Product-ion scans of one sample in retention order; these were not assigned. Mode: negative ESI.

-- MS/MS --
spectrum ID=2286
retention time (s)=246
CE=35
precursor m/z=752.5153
Product m/z       RelativeIntensity
278.3267          7
413.4359          7
461.3912          12
462.3961          14
463.3994          8
479.4033          16
480.4095          8
481.4075          10
487.0470          8
490.0097          7
510.4170          10
632.9462          8
678.5166          8
706.5443          100

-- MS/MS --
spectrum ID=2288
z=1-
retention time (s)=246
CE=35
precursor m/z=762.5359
Product m/z       RelativeIntensity
130.0862          8
168.1129          7
185.1644          3
186.1233          5
229.1539          2
282.2780          4
298.2479          3
351.2991          4
411.2588          7
434.3727          35
452.3834          36
482.3939          18
677.5190          100

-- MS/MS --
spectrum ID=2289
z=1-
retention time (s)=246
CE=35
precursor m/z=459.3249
Product m/z       RelativeIntensity
135.8582          3
176.7861          2
186.9281          8
202.8965          3
254.9154          8
279.2780          3
322.9025          4
335.8724          2
403.2618          2
423.3340          3
459.3245          100

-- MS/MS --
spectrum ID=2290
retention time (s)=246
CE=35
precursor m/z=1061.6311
Product m/z       RelativeIntensity
130.0865          3
168.1133          4
298.2488          3
337.3456          13
351.2993          4
383.3509          35
411.2590          5
434.3726          23
452.3836          28
482.3940          9
677.4520          4
677.5190          100
762.0800          3
1015.6249         27

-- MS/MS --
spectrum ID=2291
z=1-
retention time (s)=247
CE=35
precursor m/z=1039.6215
Product m/z       RelativeIntensity
105.8475          15
222.0669          21
242.2586          20
245.7314          20
621.2020          24
783.8524          24
1003.6439         100

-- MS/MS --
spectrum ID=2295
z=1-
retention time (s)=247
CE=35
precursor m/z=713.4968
Product m/z       RelativeIntensity
130.0876          8
168.1145          5
186.1250          4
282.2808          2
351.3021          3
411.2622          3
412.2655          4
434.3763          12
435.3796          27
452.3872          13
453.3904          29
482.3980          3
483.4015          9
678.5281          100

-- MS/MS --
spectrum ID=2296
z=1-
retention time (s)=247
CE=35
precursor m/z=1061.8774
Product m/z       RelativeIntensity
130.0864          7
337.3452          13
338.3491          10
383.3507          38
384.3545          18
434.3731          21
435.3759          20
452.3838          27
453.3858          17
482.3934          11
483.3971          9
677.5188          59
678.5222          100
1016.6265         32

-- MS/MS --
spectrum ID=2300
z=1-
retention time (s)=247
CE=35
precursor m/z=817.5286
Product m/z       RelativeIntensity
96.9594           16
112.9849          100
130.0477          4
139.0062          90
159.9518          4
218.8988          6
238.0610          5
359.2253          5
460.3908          14
611.2683          7
621.5266          7
684.7990          6
703.5363          25
817.5245          15

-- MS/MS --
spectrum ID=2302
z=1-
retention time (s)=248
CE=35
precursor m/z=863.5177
Product m/z       RelativeIntensity
99.9251           3
100.9330          68
115.9201          50
158.9747          100
204.0495          2
467.1227          2
542.8052          2
645.3219          3
691.6913          2
719.4039          2
734.3978          2
757.7911          3

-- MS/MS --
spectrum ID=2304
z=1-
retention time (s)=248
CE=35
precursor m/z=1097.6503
Product m/z       RelativeIntensity
129.8840          4
208.7836          5
267.7093          8
287.8690          7
550.2650          16
589.6104          7
609.2647          8
743.2762          8
821.9406          7
843.8533          7
945.2161          7
998.3652          9
1007.6151         27
1051.6453         100

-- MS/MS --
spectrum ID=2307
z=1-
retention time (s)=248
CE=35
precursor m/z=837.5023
Product m/z       RelativeIntensity
99.9251           3
100.9330          68
115.9200          58
116.9279          2
158.9747          100

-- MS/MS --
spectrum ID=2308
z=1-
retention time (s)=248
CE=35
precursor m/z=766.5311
Product m/z       RelativeIntensity
173.8410          6
185.0317          7
188.0759          6
325.3099          7
451.9113          8
460.3886          7
478.3989          8
483.3751          8
604.4691          16
616.3774          8
677.5166          9
703.5350          66
738.7462          8
766.5283          100

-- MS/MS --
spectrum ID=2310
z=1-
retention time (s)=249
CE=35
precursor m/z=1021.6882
Product m/z       RelativeIntensity
151.0865          3
324.2018          4
368.1915          8
399.2358          3
451.2286          11
468.2552          7
482.4085          5
495.2422          48
496.2502          9
869.6200          11
887.6299          78
913.6462          7
931.6564          100
975.6817          34

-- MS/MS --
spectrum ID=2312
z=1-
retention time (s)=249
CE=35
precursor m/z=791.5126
Product m/z       RelativeIntensity
112.9849          100
434.3727          7
452.3834          4
452.9226          2
482.3946          3
509.7173          2
677.5196          20
706.5450          4
791.5069          10

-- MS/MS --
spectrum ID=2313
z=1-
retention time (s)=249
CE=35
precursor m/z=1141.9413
Product m/z       RelativeIntensity
168.1135          10
225.1846          12
434.3737          32
435.3757          13
452.3842          41
453.3880          26
463.4138          34
464.4165          23
482.3934          15
483.3995          8
677.5192          83
678.5229          100
703.5349          16
704.5392          24

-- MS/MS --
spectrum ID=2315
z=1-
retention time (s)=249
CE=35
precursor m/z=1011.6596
Product m/z       RelativeIntensity
111.0194          4
151.0866          4
324.2015          4
368.1920          8
451.2294          12
482.4067          6
495.2428          44
496.2504          7
869.6194          13
887.6301          75
913.6432          6
931.6569          100
975.6820          45
1011.6586         13

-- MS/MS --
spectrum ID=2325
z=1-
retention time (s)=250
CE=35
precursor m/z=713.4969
Product m/z       RelativeIntensity
130.0876          10
168.1145          8
185.1661          3
186.1252          5
282.2809          4
298.2502          3
351.3027          4
411.2621          8
434.3763          37
452.3871          44
482.3981          11
677.4208          2
677.5248          100
713.5021          66

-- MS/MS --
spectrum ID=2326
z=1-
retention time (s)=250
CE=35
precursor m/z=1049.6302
Product m/z       RelativeIntensity
365.1603          4
425.1813          3
542.3939          5
554.2382          4
671.4496          5
697.3328          3
836.5262          3
874.5640          3
959.6185          4
1003.6248         100

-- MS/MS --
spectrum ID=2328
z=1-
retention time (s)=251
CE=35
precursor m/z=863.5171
Product m/z       RelativeIntensity
100.9329          72
115.9200          62
116.9275          3
158.9746          100
179.0131          3
297.1085          4
324.9105          3
345.0748          3
357.3857          4
513.5111          3
653.0325          3
676.9207          3
691.9876          3
716.8544          3

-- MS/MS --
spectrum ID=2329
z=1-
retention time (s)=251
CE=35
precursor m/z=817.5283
Product m/z       RelativeIntensity
96.9594           7
112.9848          100
127.8694          4
138.0329          5
139.0061          35
167.1133          5
410.8528          5
478.3996          7
508.4073          7
666.0350          7
703.5350          20
719.3010          7
749.0202          8
817.5273          7

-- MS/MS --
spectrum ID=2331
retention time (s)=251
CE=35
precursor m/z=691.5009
Product m/z       RelativeIntensity
106.0168          18
107.0682          16
194.7675          19
235.1632          15
310.9654          14
312.7887          16
397.7922          18
607.8727          19
627.5188          73
631.4788          100
637.6992          16
645.5288          66

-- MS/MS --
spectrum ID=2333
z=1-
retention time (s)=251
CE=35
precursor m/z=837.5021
Product m/z       RelativeIntensity
99.9252           3
100.9329          61
115.9200          54
158.9746          100
191.1427          3
252.9689          3
389.1217          3
432.1037          3
569.5783          3

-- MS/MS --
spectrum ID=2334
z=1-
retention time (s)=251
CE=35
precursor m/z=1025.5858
Product m/z       RelativeIntensity
130.0606          4
187.1105          4
191.8545          4
601.0234          4
689.1274          4
759.7069          4
822.5150          7
989.6083          100
1025.5912         12

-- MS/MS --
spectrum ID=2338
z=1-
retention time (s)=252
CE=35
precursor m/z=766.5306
Product m/z       RelativeIntensity
112.0421          6
112.9167          5
137.8843          6
163.0863          7
208.1711          7
301.3063          8
478.3978          10
604.4686          11
703.5356          24
730.5501          12
766.5254          100

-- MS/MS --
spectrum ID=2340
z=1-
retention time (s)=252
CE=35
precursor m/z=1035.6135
Product m/z       RelativeIntensity
365.1606          3
529.3813          3
554.2379          2
555.2421          3
658.4393          5
698.3354          3
823.5172          6
861.5551          2
990.6105          100

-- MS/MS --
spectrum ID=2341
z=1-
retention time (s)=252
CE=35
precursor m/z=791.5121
Product m/z       RelativeIntensity
100.1177          8
106.0325          7
112.9848          100
136.0134          10
137.9286          9
196.2518          11
222.0916          10
372.2542          13
429.3617          14
451.9924          15
652.4088          16
677.5227          18
745.4014          15
761.5851          13

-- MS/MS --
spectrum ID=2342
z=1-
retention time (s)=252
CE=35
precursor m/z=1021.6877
Product m/z       RelativeIntensity
324.2014          5
326.1450          4
368.1906          5
399.2333          4
451.2280          10
468.2546          9
482.4084          6
495.2421          47
496.2501          8
869.6194          11
887.6295          71
913.6481          6
931.6558          100
975.6816          39

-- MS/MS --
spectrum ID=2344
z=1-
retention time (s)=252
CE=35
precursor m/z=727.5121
Product m/z       RelativeIntensity
130.0875          9
168.1146          7
186.1251          5
199.1818          4
282.2809          6
312.2671          4
351.3026          4
425.2782          8
434.3764          37
452.3871          41
482.3979          17
691.5410          100
727.5175          77

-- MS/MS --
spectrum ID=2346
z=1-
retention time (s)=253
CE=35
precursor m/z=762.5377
Product m/z       RelativeIntensity
130.0862          8
197.1535          11
201.7600          7
225.1850          8
226.1012          7
247.2460          6
434.3730          36
452.3841          41
463.4134          30
482.3935          16
651.6531          9
677.5198          100
716.5370          27
749.6223          9

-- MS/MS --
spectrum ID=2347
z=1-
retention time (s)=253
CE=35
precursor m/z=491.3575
Product m/z       RelativeIntensity
99.0180           9
117.0018          9
127.0394          19
174.0101          9
191.7694          10
245.9236          10
298.1528          10
447.3465          28
448.1450          16
450.3575          100

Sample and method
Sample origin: Homo sapiens
Instrument: Obitrap ID-X Tribrid
Study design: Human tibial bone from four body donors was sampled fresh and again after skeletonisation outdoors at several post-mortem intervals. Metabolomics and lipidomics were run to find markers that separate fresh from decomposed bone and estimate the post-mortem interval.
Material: tibial bone
Clinical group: deceased body donor
Time: 872 days post-mortem
Decomposition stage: Skeletonised
Method: HILIC, negative ESI, metabolomics
Title: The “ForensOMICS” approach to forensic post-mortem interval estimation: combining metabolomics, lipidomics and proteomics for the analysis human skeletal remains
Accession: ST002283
